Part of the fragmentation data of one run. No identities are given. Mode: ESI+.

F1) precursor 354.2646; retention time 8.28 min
| m/z | intensité % |
| ---: | ---: |
| 319.2722 | 100 |
| 301.2454 | 92 |
| 336.2923 | 73 |
| 196.1376 | 20 |
| 283.2191 | 16 |
| 318.2761 | 8 |
| 165.0627 | 7 |
| 337.1753 | 6 |
| 140.0776 | 5 |
| 236.1549 | 5 |
| 265.1774 | 3 |
| 255.3161 | 3 |
| 273.2581 | 3 |
| 291.2697 | 3 |
| 217.2220 | 3 |
| 245.2755 | 3 |
| 163.1841 | 2 |
| 161.1278 | 2 |

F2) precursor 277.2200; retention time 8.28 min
| m/z | intensité % |
| ---: | ---: |
| 259.2747 | 100 |
| 241.2647 | 24 |
| 149.1110 | 23 |
| 135.1469 | 14 |
| 163.1523 | 12 |
| 161.1513 | 10 |
| 221.2075 | 9 |
| 217.2365 | 9 |
| 177.1585 | 8 |
| 181.1543 | 7 |
| 207.1796 | 7 |
| 121.1221 | 7 |
| 235.2796 | 6 |
| 249.2405 | 6 |
| 260.2628 | 6 |
| 195.1793 | 6 |
| 175.0917 | 6 |
| 189.1825 | 6 |

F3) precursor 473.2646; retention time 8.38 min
| m/z | intensité % |
| ---: | ---: |
| 455.3964 | 100 |
| 456.3112 | 29 |
| 375.2667 | 22 |
| 415.3684 | 21 |
| 441.4337 | 19 |
| 467.6929 | 19 |
| 425.4653 | 18 |
| 169.1123 | 16 |
| 461.8305 | 16 |
| 417.3532 | 16 |
| 413.3817 | 15 |
| 428.3177 | 12 |
| 410.4175 | 12 |
| 465.0003 | 11 |
| 437.2364 | 11 |
| 376.3652 | 10 |
| 397.3067 | 10 |
| 187.1114 | 9 |

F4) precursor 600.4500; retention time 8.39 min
| m/z | intensité % |
| ---: | ---: |
| 225.1959 | 100 |
| 376.2594 | 53 |
| 184.0731 | 29 |
| 104.1071 | 11 |
| 100.1122 | 4 |
| 240.0993 | 3 |

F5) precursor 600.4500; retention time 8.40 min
| m/z | intensité % |
| ---: | ---: |
| 376.3679 | 100 |
| 225.2608 | 53 |
| 582.4711 | 21 |
| 566.5660 | 4 |
| 564.4319 | 3 |
| 184.0860 | 3 |
| 226.1191 | 2 |

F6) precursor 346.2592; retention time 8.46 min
| m/z | intensité % |
| ---: | ---: |
| 277.2964 | 100 |
| 295.3267 | 89 |
| 328.3283 | 31 |
| 293.2702 | 24 |
| 171.0802 | 22 |
| 179.1513 | 15 |
| 139.1324 | 11 |
| 211.2028 | 10 |
| 151.1469 | 9 |
| 259.2996 | 7 |
| 275.2874 | 7 |
| 193.2061 | 6 |
| 212.2157 | 6 |
| 312.3269 | 6 |
| 329.2914 | 5 |
| 155.1623 | 5 |
| 202.2165 | 4 |
| 125.0551 | 4 |

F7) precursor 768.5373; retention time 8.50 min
| m/z | intensité % |
| ---: | ---: |
| 750.5852 | 100 |
| 751.6689 | 71 |
| 725.5133 | 20 |
| 757.9833 | 19 |
| 627.7479 | 16 |
| 481.7030 | 16 |
| 597.2978 | 14 |
| 639.6605 | 14 |
| 403.0583 | 14 |
| 485.4749 | 13 |
| 680.5525 | 13 |
| 733.6855 | 13 |
| 465.7253 | 13 |
| 608.1533 | 12 |
| 736.5752 | 12 |
| 392.3668 | 12 |
| 393.3357 | 11 |
| 355.3650 | 11 |

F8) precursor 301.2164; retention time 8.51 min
| m/z | intensité % |
| ---: | ---: |
| 283.1948 | 100 |
| 265.2209 | 17 |
| 217.0952 | 15 |
| 255.2671 | 13 |
| 241.1978 | 8 |
| 199.1694 | 8 |
| 273.2373 | 8 |
| 284.1425 | 6 |
| 185.0784 | 6 |
| 187.0988 | 5 |
| 203.1735 | 5 |
| 171.1287 | 5 |
| 239.2213 | 4 |
| 213.1334 | 4 |
| 231.1669 | 4 |
| 173.1348 | 3 |
| 189.1567 | 3 |
| 275.2396 | 3 |

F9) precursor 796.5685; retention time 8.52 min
| m/z | intensité % |
| ---: | ---: |
| 778.5358 | 100 |
| 779.6564 | 91 |
| 748.7366 | 59 |
| 251.7671 | 40 |
| 229.8683 | 35 |
| 405.3000 | 32 |
| 785.6891 | 25 |
| 273.7331 | 24 |
| 770.2123 | 24 |
| 737.6249 | 23 |
| 761.7245 | 23 |
| 221.0128 | 22 |
| 764.6782 | 21 |
| 353.3381 | 18 |
| 207.9419 | 17 |
| 243.2564 | 17 |
| 560.3588 | 16 |
| 547.3689 | 16 |

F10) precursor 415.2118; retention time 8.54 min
| m/z | intensité % |
| ---: | ---: |
| 119.0637 | 100 |
| 295.1361 | 24 |
| 397.3110 | 18 |
| 127.0552 | 7 |
| 277.1233 | 6 |
| 132.9967 | 5 |
| 370.3083 | 4 |
| 406.4008 | 3 |
| 247.1050 | 3 |
| 279.1796 | 2 |
| 398.2534 | 2 |
| 352.2722 | 2 |
| 396.3541 | 2 |

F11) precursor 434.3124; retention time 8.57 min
| m/z | intensité % |
| ---: | ---: |
| 376.2581 | 100 |
| 434.3130 | 31 |
| 384.9483 | 8 |
| 291.1856 | 8 |
| 309.2311 | 7 |
| 293.1750 | 6 |
| 306.3457 | 6 |
| 135.0411 | 6 |
| 334.2035 | 6 |
| 171.2107 | 6 |
| 296.8021 | 6 |
| 222.0441 | 5 |
| 149.0156 | 5 |
| 166.8145 | 5 |
| 363.9366 | 5 |
| 92.9895 | 5 |

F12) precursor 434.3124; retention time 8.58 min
| m/z | intensité % |
| ---: | ---: |
| 376.3676 | 100 |
| 416.3675 | 65 |
| 417.3855 | 33 |
| 375.3504 | 18 |
| 332.3758 | 11 |
| 322.9799 | 8 |
| 371.3907 | 7 |
| 402.4210 | 7 |
| 398.4242 | 6 |
| 123.0483 | 6 |
| 361.2167 | 5 |
| 353.4291 | 5 |
| 374.2379 | 5 |
| 321.2568 | 4 |
| 323.6565 | 4 |
| 137.0936 | 4 |
| 319.3086 | 4 |
| 314.3929 | 3 |

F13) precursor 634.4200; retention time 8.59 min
| m/z | intensité % |
| ---: | ---: |
| 626.0950 | 100 |
| 586.9265 | 93 |
| 335.2572 | 22 |
| 617.4725 | 22 |
| 599.6844 | 21 |
| 306.0175 | 16 |
| 598.9005 | 14 |
| 320.6638 | 14 |
| 352.8789 | 14 |
| 621.6566 | 12 |
| 616.4998 | 12 |
| 364.6617 | 10 |
| 291.1871 | 10 |
| 629.0486 | 10 |
| 349.9899 | 9 |
| 614.3399 | 9 |
| 388.0986 | 7 |
| 432.0627 | 7 |

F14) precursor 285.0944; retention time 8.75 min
| m/z | intensité % |
| ---: | ---: |
| 267.2327 | 100 |
| 268.1680 | 16 |
| 249.2901 | 13 |
| 239.1846 | 12 |
| 142.1304 | 10 |
| 266.2544 | 8 |
| 257.1918 | 5 |
| 227.2379 | 5 |
| 241.1338 | 5 |
| 225.0967 | 5 |
| 196.1519 | 5 |
| 255.2819 | 4 |
| 171.2076 | 4 |
| 154.1353 | 3 |
| 243.2651 | 3 |
| 269.0601 | 3 |
| 214.8256 | 3 |
| 143.0700 | 3 |

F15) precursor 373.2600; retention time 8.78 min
| m/z | intensité % |
| ---: | ---: |
| 355.2891 | 100 |
| 356.2396 | 48 |
| 328.3778 | 21 |
| 341.1692 | 12 |
| 310.2632 | 10 |
| 337.3868 | 8 |
| 187.1609 | 8 |
| 201.1122 | 7 |
| 317.2981 | 6 |
| 123.0822 | 5 |
| 284.9858 | 5 |
| 327.3067 | 5 |
| 289.1931 | 5 |
| 304.2911 | 5 |
| 315.2859 | 4 |
| 251.1997 | 4 |
| 247.3078 | 4 |
| 203.1466 | 4 |

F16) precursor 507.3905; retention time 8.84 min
| m/z | intensité % |
| ---: | ---: |
| 132.0796 | 100 |
| 414.8285 | 56 |
| 489.4261 | 18 |
| 462.3675 | 10 |
| 406.3988 | 9 |
| 376.3915 | 8 |
| 490.3676 | 6 |
| 475.2203 | 6 |
| 498.7844 | 5 |
| 447.3143 | 4 |
| 461.2010 | 3 |
| 499.4609 | 3 |
| 463.2260 | 3 |
| 448.6779 | 3 |
| 495.4380 | 3 |
| 501.5171 | 3 |
| 132.9155 | 3 |
| 420.2941 | 3 |

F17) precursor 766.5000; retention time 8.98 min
| m/z | intensité % |
| ---: | ---: |
| 133.0858 | 100 |
| 177.1118 | 34 |
| 291.2316 | 12 |
| 102.0675 | 12 |
| 131.0701 | 11 |
| 221.1381 | 10 |
| 247.2056 | 9 |
| 175.0965 | 8 |
| 117.0910 | 7 |
| 124.0803 | 7 |
| 155.0990 | 5 |
| 184.0732 | 5 |
| 113.0602 | 4 |
| 199.1244 | 4 |
| 121.0647 | 4 |
| 273.2216 | 4 |
| 147.0795 | 4 |
| 165.0907 | 3 |

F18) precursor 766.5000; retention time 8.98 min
| m/z | intensité % |
| ---: | ---: |
| 758.3080 | 100 |
| 749.5952 | 44 |
| 251.7995 | 22 |
| 740.6185 | 17 |
| 273.7740 | 15 |
| 221.1391 | 15 |
| 695.2266 | 12 |
| 353.2116 | 12 |
| 736.3273 | 11 |
| 748.8202 | 10 |
| 243.2559 | 10 |
| 449.7469 | 9 |
| 731.8016 | 9 |
| 696.7114 | 9 |
| 309.0918 | 8 |
| 719.0398 | 8 |
| 317.0468 | 8 |
| 714.4745 | 7 |

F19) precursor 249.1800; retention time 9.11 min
| m/z | intensité % |
| ---: | ---: |
| 231.2196 | 100 |
| 132.1469 | 64 |
| 175.1380 | 17 |
| 118.1276 | 17 |
| 135.0619 | 12 |
| 193.0844 | 10 |
| 149.1048 | 9 |
| 109.1009 | 5 |
| 189.1818 | 4 |
| 163.1228 | 4 |
| 203.2554 | 4 |
| 179.1501 | 4 |
| 127.1092 | 3 |
| 221.2495 | 3 |
| 133.0612 | 2 |
| 191.1790 | 2 |
| 207.2631 | 2 |

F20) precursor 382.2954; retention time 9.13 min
| m/z | intensité % |
| ---: | ---: |
| 365.4279 | 100 |
| 247.2719 | 31 |
| 327.2753 | 18 |
| 157.1202 | 12 |
| 163.0627 | 10 |
| 347.2534 | 9 |
| 326.3524 | 6 |
| 161.1069 | 5 |
| 175.1313 | 5 |
| 145.0176 | 5 |
| 177.1078 | 5 |
| 354.6531 | 5 |
| 134.8892 | 4 |
| 337.3727 | 4 |
| 350.1705 | 4 |
| 289.2760 | 4 |
| 366.1695 | 4 |
| 253.1854 | 4 |

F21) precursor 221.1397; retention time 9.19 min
| m/z | intensité % |
| ---: | ---: |
| 203.1949 | 100 |
| 177.1939 | 18 |
| 161.1465 | 17 |
| 179.2327 | 15 |
| 163.1341 | 15 |
| 165.2122 | 11 |
| 193.1962 | 11 |
| 185.2340 | 10 |
| 135.1154 | 6 |
| 149.1212 | 6 |
| 136.9509 | 5 |
| 119.1542 | 5 |
| 204.2165 | 5 |
| 85.0968 | 4 |
| 109.1333 | 3 |
| 180.1869 | 3 |
| 124.0870 | 3 |
| 121.1425 | 3 |

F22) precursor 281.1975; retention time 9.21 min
| m/z | intensité % |
| ---: | ---: |
| 263.2954 | 100 |
| 264.1272 | 9 |
| 221.1759 | 6 |
| 223.2267 | 5 |
| 151.1474 | 4 |
| 235.2497 | 4 |
| 207.2420 | 4 |
| 205.2329 | 3 |
| 147.1205 | 3 |
| 123.1079 | 2 |
| 139.1644 | 2 |
| 137.0885 | 2 |
| 163.1519 | 2 |
| 249.2538 | 2 |

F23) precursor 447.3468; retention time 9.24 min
| m/z | intensité % |
| ---: | ---: |
| 391.1773 | 100 |
| 429.3491 | 64 |
| 289.1307 | 54 |
| 430.3130 | 31 |
| 141.1434 | 31 |
| 431.2214 | 23 |
| 389.2988 | 20 |
| 307.1666 | 18 |
| 371.3266 | 15 |
| 411.4704 | 12 |
| 415.3978 | 10 |
| 402.3601 | 10 |
| 387.4050 | 8 |
| 438.7408 | 8 |
| 392.2246 | 7 |
| 366.2999 | 5 |
| 353.3390 | 5 |
| 401.2459 | 4 |

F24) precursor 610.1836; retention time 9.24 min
| m/z | intensité % |
| ---: | ---: |
| 355.0698 | 100 |
| 285.0097 | 92 |
| 221.0841 | 56 |
| 149.0449 | 47 |
| 299.0618 | 41 |
| 281.0511 | 31 |
| 400.9845 | 29 |
| 239.0948 | 27 |
| 418.9955 | 16 |
| 184.0732 | 15 |
| 344.9764 | 14 |
| 266.9989 | 14 |
| 167.0555 | 10 |
| 415.0362 | 10 |
| 133.0859 | 9 |
| 225.0430 | 8 |
| 103.0390 | 7 |
| 121.0650 | 5 |

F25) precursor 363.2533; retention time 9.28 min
| m/z | intensité % |
| ---: | ---: |
| 345.3119 | 100 |
| 247.1372 | 62 |
| 346.2993 | 24 |
| 327.3637 | 17 |
| 149.1562 | 16 |
| 265.3299 | 12 |
| 305.3312 | 11 |
| 317.3387 | 9 |
| 331.3092 | 8 |
| 307.2984 | 8 |
| 318.3401 | 6 |
| 321.2803 | 4 |
| 299.2130 | 4 |
| 290.3212 | 3 |
| 293.2603 | 3 |
| 235.2890 | 3 |
| 335.3696 | 3 |
| 319.3598 | 3 |

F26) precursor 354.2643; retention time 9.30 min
| m/z | intensité % |
| ---: | ---: |
| 319.3358 | 100 |
| 301.3151 | 95 |
| 336.3488 | 68 |
| 196.2184 | 22 |
| 283.3047 | 16 |
| 273.3175 | 5 |
| 337.2629 | 5 |
| 265.2862 | 4 |
| 165.0919 | 3 |
| 217.1893 | 3 |
| 255.2495 | 3 |
| 291.2672 | 3 |

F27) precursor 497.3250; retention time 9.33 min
| m/z | intensité % |
| ---: | ---: |
| 410.2203 | 100 |
| 133.0858 | 41 |
| 121.0646 | 19 |
| 155.1179 | 16 |
| 187.1431 | 15 |
| 184.0735 | 12 |
| 169.1332 | 11 |
| 170.1413 | 11 |
| 123.0800 | 8 |
| 247.2063 | 8 |
| 121.1003 | 7 |
| 109.1008 | 7 |
| 291.2272 | 6 |
| 197.9573 | 5 |
| 114.0908 | 5 |
| 132.9303 | 5 |
| 134.8690 | 5 |
| 177.1277 | 5 |

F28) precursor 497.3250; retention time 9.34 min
| m/z | intensité % |
| ---: | ---: |
| 410.3362 | 100 |
| 479.4292 | 77 |
| 439.3836 | 44 |
| 454.8548 | 44 |
| 480.4591 | 17 |
| 455.4720 | 17 |
| 437.4129 | 10 |
| 452.4247 | 8 |
| 330.9461 | 7 |
| 312.3585 | 7 |
| 478.5196 | 7 |
| 488.8493 | 6 |
| 465.5240 | 6 |
| 421.3599 | 6 |
| 432.5309 | 6 |
| 488.1759 | 6 |
| 187.1595 | 5 |
| 438.5157 | 5 |

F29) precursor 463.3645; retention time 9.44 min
| m/z | intensité % |
| ---: | ---: |
| 376.2598 | 100 |
| 133.0858 | 21 |
| 102.0677 | 8 |
| 177.1122 | 6 |
| 407.1037 | 5 |
| 428.2727 | 5 |
| 149.0601 | 4 |
| 91.0555 | 4 |
| 242.8371 | 4 |
| 381.3533 | 4 |
| 140.8179 | 4 |
| 118.8958 | 4 |
| 300.1922 | 4 |
| 350.3701 | 4 |

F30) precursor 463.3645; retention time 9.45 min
| m/z | intensité % |
| ---: | ---: |
| 376.3053 | 100 |
| 370.7718 | 77 |
| 445.2685 | 38 |
| 446.2175 | 23 |
| 454.9634 | 21 |
| 407.0951 | 19 |
| 418.3598 | 10 |
| 454.2386 | 7 |
| 431.3391 | 6 |
| 403.3386 | 6 |
| 405.3278 | 5 |
| 361.3890 | 5 |
| 362.4024 | 5 |
| 427.2772 | 4 |
| 390.4340 | 3 |
| 400.2982 | 3 |
| 446.8330 | 3 |
| 267.2629 | 2 |

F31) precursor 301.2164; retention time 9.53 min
| m/z | intensité % |
| ---: | ---: |
| 283.2615 | 100 |
| 265.2239 | 24 |
| 217.1085 | 12 |
| 199.2017 | 11 |
| 241.2126 | 8 |
| 273.2603 | 7 |
| 187.1472 | 6 |
| 201.1964 | 6 |
| 185.1732 | 5 |
| 203.1387 | 5 |
| 231.2060 | 4 |
| 209.1940 | 4 |
| 259.2177 | 4 |
| 213.2071 | 3 |
| 145.1028 | 3 |
| 245.2669 | 3 |
| 159.1570 | 3 |
| 163.2130 | 3 |

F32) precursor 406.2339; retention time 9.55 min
| m/z | intensité % |
| ---: | ---: |
| 305.2141 | 100 |
| 277.2312 | 100 |
| 304.2446 | 94 |
| 388.3307 | 20 |
| 378.3988 | 8 |
| 322.2386 | 6 |
| 343.1085 | 5 |
| 389.4083 | 3 |
| 276.2093 | 3 |
| 361.3213 | 2 |
| 277.9929 | 2 |

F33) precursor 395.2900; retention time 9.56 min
| m/z | intensité % |
| ---: | ---: |
| 378.3653 | 100 |
| 377.3184 | 65 |
| 359.2913 | 11 |
| 335.2800 | 10 |
| 350.2627 | 7 |
| 337.3630 | 6 |
| 363.3945 | 6 |
| 311.2853 | 5 |
| 293.2861 | 4 |
| 123.0750 | 4 |
| 187.1389 | 4 |
| 349.3982 | 3 |
| 255.0121 | 3 |
| 297.1379 | 3 |
| 269.3234 | 2 |
| 321.3091 | 2 |
| 228.2327 | 2 |
| 233.2521 | 2 |

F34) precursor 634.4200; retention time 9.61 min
| m/z | intensité % |
| ---: | ---: |
| 626.1094 | 100 |
| 617.5306 | 48 |
| 586.8980 | 20 |
| 562.9016 | 10 |
| 330.8605 | 4 |
| 616.6680 | 4 |
| 563.5089 | 4 |
| 623.2217 | 4 |
| 374.9284 | 3 |
| 335.3664 | 3 |
| 352.8054 | 3 |
| 291.2897 | 3 |
| 599.5107 | 3 |
| 309.0897 | 3 |
| 221.1481 | 3 |
| 397.0253 | 2 |
| 582.2546 | 2 |
| 177.1432 | 2 |

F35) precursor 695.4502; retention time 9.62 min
| m/z | intensité % |
| ---: | ---: |
| 359.2552 | 100 |
| 555.4448 | 44 |
| 677.5494 | 36 |
| 678.4179 | 28 |
| 415.3147 | 14 |
| 660.5386 | 10 |
| 686.7252 | 7 |
| 635.4724 | 6 |
| 597.7154 | 6 |
| 615.9911 | 6 |
| 595.4667 | 6 |
| 679.7124 | 5 |
| 636.4387 | 5 |
| 637.5323 | 5 |
| 672.8954 | 4 |
| 651.5662 | 4 |
| 570.3749 | 4 |
| 655.7399 | 4 |

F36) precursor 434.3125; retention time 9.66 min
| m/z | intensité % |
| ---: | ---: |
| 416.3525 | 100 |
| 434.3135 | 70 |
| 398.3291 | 42 |
| 376.4042 | 28 |
| 375.2416 | 28 |
| 417.3023 | 26 |
| 389.2991 | 18 |
| 380.3592 | 12 |
| 323.0658 | 10 |
| 402.3972 | 8 |
| 425.7179 | 8 |
| 371.3391 | 7 |
| 350.2920 | 7 |
| 388.3137 | 6 |
| 333.3313 | 4 |
| 399.2275 | 4 |
| 169.1678 | 4 |
| 334.3481 | 3 |

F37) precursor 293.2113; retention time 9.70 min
| m/z | intensité % |
| ---: | ---: |
| 275.2192 | 100 |
| 257.2141 | 15 |
| 247.2247 | 6 |
| 229.2214 | 4 |
| 209.1649 | 4 |
| 219.2781 | 4 |
| 125.0934 | 4 |
| 151.1519 | 4 |
| 177.1240 | 3 |
| 239.1947 | 3 |
| 163.1304 | 3 |
| 191.1532 | 3 |
| 251.2777 | 2 |
| 123.0954 | 2 |
| 147.1202 | 2 |

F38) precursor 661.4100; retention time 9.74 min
| m/z | intensité % |
| ---: | ---: |
| 643.3992 | 100 |
| 628.5942 | 86 |
| 603.4268 | 82 |
| 644.2485 | 78 |
| 549.5490 | 54 |
| 652.8379 | 51 |
| 523.4051 | 49 |
| 522.4235 | 39 |
| 585.8804 | 32 |
| 629.6686 | 32 |
| 598.6163 | 32 |
| 617.4946 | 31 |
| 653.7000 | 29 |
| 569.5777 | 26 |
| 381.3413 | 24 |
| 633.8871 | 23 |
| 605.4945 | 21 |
| 521.2953 | 20 |

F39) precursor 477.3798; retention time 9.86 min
| m/z | intensité % |
| ---: | ---: |
| 477.3856 | 100 |
| 376.3272 | 39 |
| 460.4018 | 34 |
| 459.4477 | 30 |
| 432.2984 | 18 |
| 421.2919 | 5 |
| 417.2326 | 5 |
| 419.3665 | 5 |
| 430.1024 | 4 |
| 445.3030 | 4 |
| 390.2991 | 4 |
| 400.3203 | 4 |
| 250.2622 | 4 |
| 441.4747 | 3 |
| 469.1726 | 3 |
| 384.8746 | 3 |
| 401.3082 | 3 |
| 442.3736 | 2 |

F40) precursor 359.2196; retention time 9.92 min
| m/z | intensité % |
| ---: | ---: |
| 341.3117 | 100 |
| 303.3194 | 18 |
| 219.1875 | 14 |
| 342.3318 | 11 |
| 185.1968 | 10 |
| 327.3249 | 9 |
| 203.2141 | 8 |
| 302.2830 | 7 |
| 314.2745 | 6 |
| 243.2460 | 5 |
| 235.0816 | 4 |
| 301.2861 | 4 |
| 323.3568 | 4 |
| 209.2671 | 3 |
| 251.3099 | 3 |
| 324.3928 | 3 |
| 267.2430 | 3 |
| 187.2121 | 3 |

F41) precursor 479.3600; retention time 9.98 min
| m/z | intensité % |
| ---: | ---: |
| 392.2548 | 100 |
| 102.1278 | 46 |
| 103.1312 | 25 |
| 308.1967 | 21 |
| 374.2440 | 21 |
| 479.3598 | 20 |
| 333.2175 | 4 |
| 104.1074 | 3 |
| 402.2335 | 3 |
| 266.8564 | 3 |
| 95.0851 | 2 |
| 285.0148 | 2 |
| 459.3127 | 2 |
| 422.2220 | 2 |
| 345.8681 | 2 |
| 194.7981 | 2 |
| 249.8053 | 2 |
| 266.9099 | 2 |

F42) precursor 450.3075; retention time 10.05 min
| m/z | intensité % |
| ---: | ---: |
| 308.1963 | 100 |
| 374.2436 | 49 |
| 377.2627 | 41 |
| 392.2541 | 21 |
| 348.1928 | 18 |
| 376.2585 | 11 |
| 121.0648 | 5 |
| 207.1102 | 5 |
| 446.3847 | 5 |
| 164.1056 | 4 |
| 95.0857 | 4 |
| 150.9673 | 4 |
| 411.8669 | 4 |
| 212.8497 | 4 |
| 373.0886 | 3 |
| 93.8904 | 3 |

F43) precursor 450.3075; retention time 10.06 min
| m/z | intensité % |
| ---: | ---: |
| 392.3498 | 100 |
| 386.9289 | 26 |
| 432.3252 | 23 |
| 377.3653 | 17 |
| 376.3441 | 13 |
| 405.3914 | 8 |
| 433.3640 | 7 |
| 349.3469 | 4 |
| 441.8186 | 3 |
| 444.3774 | 2 |
| 348.4277 | 2 |
| 418.4427 | 2 |

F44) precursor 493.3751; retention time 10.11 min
| m/z | intensité % |
| ---: | ---: |
| 102.1115 | 100 |
| 392.2882 | 91 |
| 487.4036 | 29 |
| 475.3774 | 14 |
| 118.1088 | 13 |
| 476.4302 | 12 |
| 445.0967 | 11 |
| 455.2719 | 9 |
| 440.6614 | 7 |
| 448.3357 | 6 |
| 484.5901 | 5 |
| 435.4203 | 5 |
| 461.3728 | 5 |
| 433.3853 | 4 |
| 482.4131 | 4 |
| 391.4017 | 3 |
| 381.3335 | 3 |
| 374.3330 | 3 |

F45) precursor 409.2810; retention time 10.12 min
| m/z | intensité % |
| ---: | ---: |
| 391.3247 | 100 |
| 392.3617 | 32 |
| 349.3901 | 9 |
| 308.1857 | 9 |
| 393.3917 | 8 |
| 351.4183 | 7 |
| 400.4147 | 7 |
| 307.3256 | 6 |
| 309.3289 | 6 |
| 138.9013 | 5 |
| 373.3904 | 5 |
| 225.1891 | 5 |
| 350.2638 | 4 |
| 337.3034 | 4 |
| 356.3993 | 3 |
| 352.4127 | 3 |
| 298.3476 | 3 |
| 353.3678 | 3 |

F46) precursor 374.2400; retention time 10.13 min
| m/z | intensité % |
| ---: | ---: |
| 357.3900 | 100 |
| 356.4316 | 44 |
| 247.7741 | 29 |
| 179.2151 | 16 |
| 271.2979 | 13 |
| 265.1897 | 9 |
| 154.1520 | 7 |
| 123.9874 | 7 |
| 146.1206 | 4 |

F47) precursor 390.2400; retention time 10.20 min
| m/z | intensité % |
| ---: | ---: |
| 306.2271 | 100 |
| 307.2233 | 18 |
| 372.2982 | 8 |
| 362.2985 | 6 |
| 223.1337 | 4 |
| 345.2846 | 3 |
| 325.2735 | 2 |
| 373.3412 | 2 |

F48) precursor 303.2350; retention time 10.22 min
| m/z | intensité % |
| ---: | ---: |
| 285.3030 | 100 |
| 267.2880 | 38 |
| 201.2174 | 17 |
| 286.2461 | 17 |
| 257.2813 | 11 |
| 187.1915 | 7 |
| 243.2578 | 6 |
| 189.2039 | 5 |
| 219.1815 | 5 |
| 233.2121 | 4 |
| 149.1381 | 4 |
| 275.2984 | 4 |
| 183.2251 | 3 |
| 197.1707 | 3 |
| 247.2191 | 3 |
| 215.1836 | 3 |
| 175.1690 | 3 |
| 205.1979 | 3 |

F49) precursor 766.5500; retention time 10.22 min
| m/z | intensité % |
| ---: | ---: |
| 133.0859 | 100 |
| 291.2320 | 43 |
| 177.1120 | 33 |
| 247.2056 | 25 |
| 131.0703 | 13 |
| 165.0910 | 9 |
| 175.0965 | 9 |
| 121.0649 | 9 |
| 147.0804 | 8 |
| 273.2213 | 7 |
| 221.1381 | 7 |
| 117.0911 | 5 |
| 191.1067 | 5 |
| 209.1172 | 5 |
| 102.0677 | 5 |
| 335.2582 | 4 |
| 124.0806 | 4 |
| 149.0960 | 4 |

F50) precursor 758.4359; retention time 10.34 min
| m/z | intensité % |
| ---: | ---: |
| 184.0731 | 100 |
| 149.0448 | 25 |
| 299.0620 | 22 |
| 281.0501 | 21 |
| 133.0859 | 15 |
| 359.0267 | 15 |
| 341.0179 | 12 |
| 221.0843 | 12 |
| 121.0651 | 11 |
| 247.2058 | 9 |
| 344.9775 | 9 |
| 225.0423 | 7 |
| 285.0099 | 7 |
| 323.1393 | 7 |
| 111.0440 | 6 |
| 415.0357 | 6 |
| 201.1113 | 5 |
| 129.0546 | 5 |

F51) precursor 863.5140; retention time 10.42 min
| m/z | intensité % |
| ---: | ---: |
| 855.0962 | 100 |
| 845.6561 | 81 |
| 443.3247 | 29 |
| 803.3804 | 26 |
| 846.6360 | 24 |
| 791.6381 | 22 |
| 626.4651 | 19 |
| 678.7084 | 19 |
| 752.7986 | 17 |
| 776.8619 | 16 |
| 805.7216 | 15 |
| 723.5402 | 15 |
| 827.6899 | 14 |
| 571.4984 | 14 |
| 537.3635 | 13 |
| 828.5421 | 13 |
| 832.5496 | 13 |
| 836.9230 | 12 |

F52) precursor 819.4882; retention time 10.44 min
| m/z | intensité % |
| ---: | ---: |
| 810.9247 | 100 |
| 801.6383 | 80 |
| 802.5095 | 54 |
| 634.7631 | 22 |
| 784.5327 | 20 |
| 759.7859 | 19 |
| 806.4321 | 16 |
| 811.6073 | 14 |
| 715.5533 | 13 |
| 635.5452 | 13 |
| 331.3383 | 12 |
| 445.7942 | 12 |
| 783.5071 | 11 |
| 527.3518 | 11 |
| 592.7511 | 10 |
| 524.9341 | 10 |
| 501.2836 | 10 |
| 774.8030 | 9 |

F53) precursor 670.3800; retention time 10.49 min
| m/z | intensité % |
| ---: | ---: |
| 133.0857 | 100 |
| 184.0731 | 47 |
| 177.1121 | 27 |
| 291.2314 | 24 |
| 131.0699 | 21 |
| 247.2057 | 20 |
| 175.0965 | 13 |
| 121.0651 | 11 |
| 165.0907 | 10 |
| 209.1169 | 6 |
| 149.0977 | 5 |
| 221.1353 | 5 |
| 117.0902 | 5 |
| 147.0800 | 5 |
| 124.0800 | 5 |
| 189.7768 | 5 |
| 285.9473 | 5 |
| 501.7166 | 5 |

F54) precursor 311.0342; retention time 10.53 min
| m/z | intensité % |
| ---: | ---: |
| 226.0045 | 100 |
| 112.1072 | 68 |
| 293.3136 | 22 |
| 283.2509 | 12 |
| 138.1660 | 9 |
| 227.2082 | 4 |
| 275.2849 | 3 |
| 251.2147 | 3 |
| 292.2662 | 3 |
| 153.1790 | 2 |

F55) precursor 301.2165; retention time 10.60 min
| m/z | intensité % |
| ---: | ---: |
| 283.2844 | 100 |
| 265.3094 | 41 |
| 203.2518 | 15 |
| 255.2697 | 15 |
| 199.1925 | 9 |
| 173.1201 | 8 |
| 201.2230 | 8 |
| 187.1779 | 7 |
| 259.2221 | 6 |
| 273.2351 | 6 |
| 159.1791 | 6 |
| 217.1115 | 5 |
| 145.1513 | 4 |
| 133.0824 | 4 |
| 237.3000 | 4 |
| 147.1181 | 4 |
| 215.1755 | 4 |
| 195.2069 | 4 |

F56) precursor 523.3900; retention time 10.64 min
| m/z | intensité % |
| ---: | ---: |
| 505.3044 | 100 |
| 338.3054 | 66 |
| 132.1242 | 52 |
| 337.3860 | 11 |
| 506.2203 | 10 |
| 515.1035 | 9 |
| 465.3103 | 8 |
| 517.3559 | 7 |
| 475.5461 | 5 |
| 390.2347 | 4 |
| 512.1506 | 3 |
| 491.2471 | 3 |
| 385.4029 | 3 |
| 425.3096 | 3 |
| 264.3000 | 3 |
| 418.3320 | 3 |
| 470.5020 | 2 |
| 449.3169 | 2 |

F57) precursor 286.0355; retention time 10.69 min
| m/z | intensité % |
| ---: | ---: |
| 268.2350 | 100 |
| 269.2928 | 80 |
| 267.3348 | 46 |
| 105.0460 | 29 |
| 240.1338 | 13 |
| 251.2337 | 12 |
| 163.1234 | 12 |
| 241.2495 | 11 |
| 230.2697 | 10 |
| 243.2538 | 9 |
| 197.2165 | 9 |
| 201.2224 | 8 |
| 188.2090 | 8 |
| 171.1908 | 7 |
| 229.1460 | 6 |
| 226.2219 | 6 |
| 258.3145 | 6 |
| 132.0269 | 5 |

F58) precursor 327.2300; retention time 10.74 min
| m/z | intensité % |
| ---: | ---: |
| 309.1929 | 100 |
| 327.2263 | 33 |
| 291.2384 | 18 |
| 205.0713 | 13 |
| 267.2299 | 11 |
| 213.1730 | 6 |
| 281.1914 | 6 |
| 285.1952 | 5 |
| 199.1483 | 4 |
| 185.1704 | 3 |
| 271.2858 | 3 |
| 149.0453 | 3 |
| 299.2744 | 3 |
| 175.1861 | 3 |
| 159.1527 | 3 |
| 227.1396 | 3 |
| 245.2479 | 3 |
| 161.1968 | 2 |

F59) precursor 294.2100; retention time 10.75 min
| m/z | intensité % |
| ---: | ---: |
| 276.2359 | 100 |
| 277.2327 | 43 |
| 258.2474 | 7 |
| 221.1942 | 6 |
| 248.2106 | 6 |
| 241.2211 | 4 |
| 210.1677 | 4 |
| 266.3112 | 4 |
| 237.9955 | 4 |
| 180.2267 | 3 |
| 174.1844 | 3 |
| 250.0893 | 2 |
| 165.0667 | 2 |
| 240.2215 | 2 |
| 278.1257 | 2 |
| 188.1231 | 2 |
| 247.3030 | 2 |
| 198.1270 | 2 |

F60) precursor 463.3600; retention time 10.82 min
| m/z | intensité % |
| ---: | ---: |
| 376.2598 | 100 |
| 463.3642 | 62 |
| 133.0860 | 52 |
| 177.1121 | 23 |
| 408.7343 | 3 |
| 460.5625 | 3 |
| 263.2677 | 3 |
| 201.9101 | 3 |
| 403.2644 | 3 |
| 371.0804 | 3 |
| 277.1535 | 3 |
| 102.0662 | 3 |
| 404.3501 | 3 |
| 296.3062 | 3 |
| 296.2895 | 3 |
| 153.0631 | 3 |
| 108.9671 | 3 |

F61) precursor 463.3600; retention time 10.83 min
| m/z | intensité % |
| ---: | ---: |
| 370.7663 | 100 |
| 376.2976 | 64 |
| 445.3277 | 19 |
| 446.2041 | 11 |
| 454.8625 | 10 |
| 362.3256 | 10 |
| 418.3284 | 2 |

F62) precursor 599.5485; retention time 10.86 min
| m/z | intensité % |
| ---: | ---: |
| 487.5228 | 100 |
| 460.4805 | 59 |
| 486.5599 | 10 |
| 590.7740 | 9 |
| 140.1049 | 5 |
| 348.3223 | 5 |
| 488.5764 | 4 |
| 591.5552 | 3 |

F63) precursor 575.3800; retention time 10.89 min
| m/z | intensité % |
| ---: | ---: |
| 567.0513 | 100 |
| 504.0051 | 74 |
| 528.1360 | 24 |
| 291.2271 | 9 |
| 557.5490 | 8 |
| 330.8714 | 6 |
| 352.8071 | 6 |
| 529.2181 | 5 |
| 335.3720 | 5 |
| 280.7218 | 5 |
| 235.1695 | 4 |
| 558.4958 | 4 |
| 570.1600 | 4 |
| 311.8246 | 4 |
| 564.2979 | 4 |
| 308.9764 | 3 |
| 209.0212 | 3 |
| 530.4580 | 3 |

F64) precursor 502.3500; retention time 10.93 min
| m/z | intensité % |
| ---: | ---: |
| 494.0208 | 100 |
| 454.8632 | 11 |
| 430.9698 | 10 |
| 485.4600 | 8 |
| 496.7957 | 5 |
| 484.3963 | 2 |

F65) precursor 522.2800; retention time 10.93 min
| m/z | intensité % |
| ---: | ---: |
| 337.3651 | 100 |
| 504.4024 | 91 |
| 469.6816 | 6 |
| 516.3090 | 6 |
| 417.3137 | 5 |
| 503.4301 | 3 |
| 263.2897 | 3 |

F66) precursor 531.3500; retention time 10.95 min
| m/z | intensité % |
| ---: | ---: |
| 459.9649 | 100 |
| 523.0590 | 89 |
| 484.1360 | 20 |
| 525.9194 | 8 |
| 513.4045 | 5 |
| 486.4274 | 4 |
| 280.7634 | 4 |
| 303.1096 | 4 |
| 514.4371 | 4 |
| 347.0614 | 4 |
| 352.9074 | 3 |
| 330.9472 | 3 |
| 335.3877 | 3 |
| 311.8271 | 3 |
| 258.8216 | 2 |
| 324.6876 | 2 |
| 524.0334 | 2 |
| 520.4420 | 2 |

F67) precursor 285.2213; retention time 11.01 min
| m/z | intensité % |
| ---: | ---: |
| 267.2654 | 100 |
| 201.2000 | 17 |
| 241.2347 | 10 |
| 197.1257 | 7 |
| 183.1689 | 6 |
| 215.1860 | 5 |
| 225.1378 | 4 |
| 171.2083 | 4 |
| 173.0984 | 3 |
| 211.2546 | 3 |
| 268.1146 | 3 |
| 257.2362 | 3 |
| 243.2618 | 3 |
| 229.1838 | 3 |
| 145.0476 | 3 |
| 227.2657 | 3 |
| 249.2794 | 2 |

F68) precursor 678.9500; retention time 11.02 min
| m/z | intensité % |
| ---: | ---: |
| 133.0858 | 100 |
| 291.2314 | 45 |
| 247.2053 | 43 |
| 121.0647 | 22 |
| 177.1117 | 20 |
| 165.0909 | 16 |
| 147.0803 | 14 |
| 131.0704 | 8 |
| 184.0732 | 7 |
| 149.0958 | 6 |
| 273.2207 | 6 |
| 102.0674 | 4 |
| 209.1162 | 4 |
| 175.0953 | 4 |
| 124.0805 | 4 |
| 135.0806 | 4 |
| 193.1221 | 3 |
| 163.1111 | 3 |

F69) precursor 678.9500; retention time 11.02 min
| m/z | intensité % |
| ---: | ---: |
| 661.5320 | 100 |
| 670.2304 | 47 |
| 662.5309 | 30 |
| 607.1641 | 4 |
| 671.0942 | 4 |
| 353.0603 | 3 |
| 617.3591 | 3 |
| 291.2686 | 3 |
| 573.4160 | 3 |
| 309.1976 | 2 |

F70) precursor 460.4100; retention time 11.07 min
| m/z | intensité % |
| ---: | ---: |
| 348.3068 | 100 |
| 451.5039 | 48 |
| 321.2953 | 27 |
| 452.3512 | 25 |
| 443.3388 | 20 |
| 442.2956 | 15 |
| 415.2968 | 13 |
| 349.2901 | 11 |
| 140.1330 | 10 |
| 389.3420 | 8 |
| 347.3390 | 8 |
| 397.3282 | 5 |
| 388.1133 | 4 |
| 428.3145 | 3 |
| 425.4045 | 3 |
| 416.3797 | 2 |

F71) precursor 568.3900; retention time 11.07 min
| m/z | intensité % |
| ---: | ---: |
| 133.0859 | 100 |
| 481.2321 | 73 |
| 207.9978 | 61 |
| 177.1118 | 40 |
| 463.2208 | 17 |
| 361.2735 | 14 |
| 291.2316 | 13 |
| 121.0647 | 12 |
| 221.1380 | 12 |
| 247.2054 | 11 |
| 102.0677 | 9 |
| 131.0703 | 9 |
| 175.0963 | 9 |
| 165.0908 | 8 |
| 147.0803 | 8 |
| 199.1251 | 7 |
| 383.2561 | 6 |
| 184.0733 | 6 |

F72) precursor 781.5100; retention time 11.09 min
| m/z | intensité % |
| ---: | ---: |
| 103.0391 | 100 |
| 133.0859 | 88 |
| 247.2057 | 27 |
| 291.2320 | 26 |
| 121.0648 | 26 |
| 292.2350 | 18 |
| 131.0703 | 18 |
| 177.1121 | 17 |
| 147.0805 | 15 |
| 248.2088 | 14 |
| 165.0910 | 14 |
| 233.1899 | 14 |
| 104.0424 | 12 |
| 277.2170 | 11 |
| 147.0653 | 11 |
| 102.0677 | 9 |
| 149.0958 | 9 |
| 175.0967 | 8 |

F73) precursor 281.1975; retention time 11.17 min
| m/z | intensité % |
| ---: | ---: |
| 263.2232 | 100 |
| 245.2195 | 26 |
| 207.1117 | 12 |
| 249.2191 | 11 |
| 225.2246 | 9 |
| 251.2297 | 8 |
| 123.0752 | 8 |
| 211.1547 | 6 |
| 206.1453 | 6 |
| 264.1472 | 6 |
| 193.1485 | 6 |
| 137.1040 | 5 |
| 197.1910 | 5 |
| 139.1380 | 4 |
| 151.1282 | 4 |
| 165.2056 | 4 |
| 141.1768 | 4 |
| 239.2235 | 4 |

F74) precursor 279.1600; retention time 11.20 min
| m/z | intensité % |
| ---: | ---: |
| 205.0934 | 100 |
| 261.2316 | 96 |
| 223.2099 | 70 |
| 243.2234 | 66 |
| 209.1734 | 34 |
| 195.1622 | 28 |
| 137.1432 | 28 |
| 123.1406 | 27 |
| 151.1495 | 26 |
| 149.0795 | 24 |
| 95.1276 | 22 |
| 165.1691 | 20 |
| 109.1329 | 18 |
| 181.1676 | 16 |
| 179.1723 | 15 |
| 177.1581 | 12 |
| 191.1743 | 10 |
| 173.1576 | 10 |

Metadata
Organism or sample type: Mus musculus; MERS coronavirus
Mass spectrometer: LTQ Orbitrap Velos
Sample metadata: method: lipidomics LC-MS/MS positive mode, LTQ Orbitrap Velos, HSS T3; dose: 5x10^6 pfu; material: lung; time: day 4; treatment: icMERS-CoV MA1 infection, 5x10^6 pfu; strain: C57BL/6J-hDPP4
Data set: Mouse lung lipidome response to an icMERS coronavirus MM001
Tags: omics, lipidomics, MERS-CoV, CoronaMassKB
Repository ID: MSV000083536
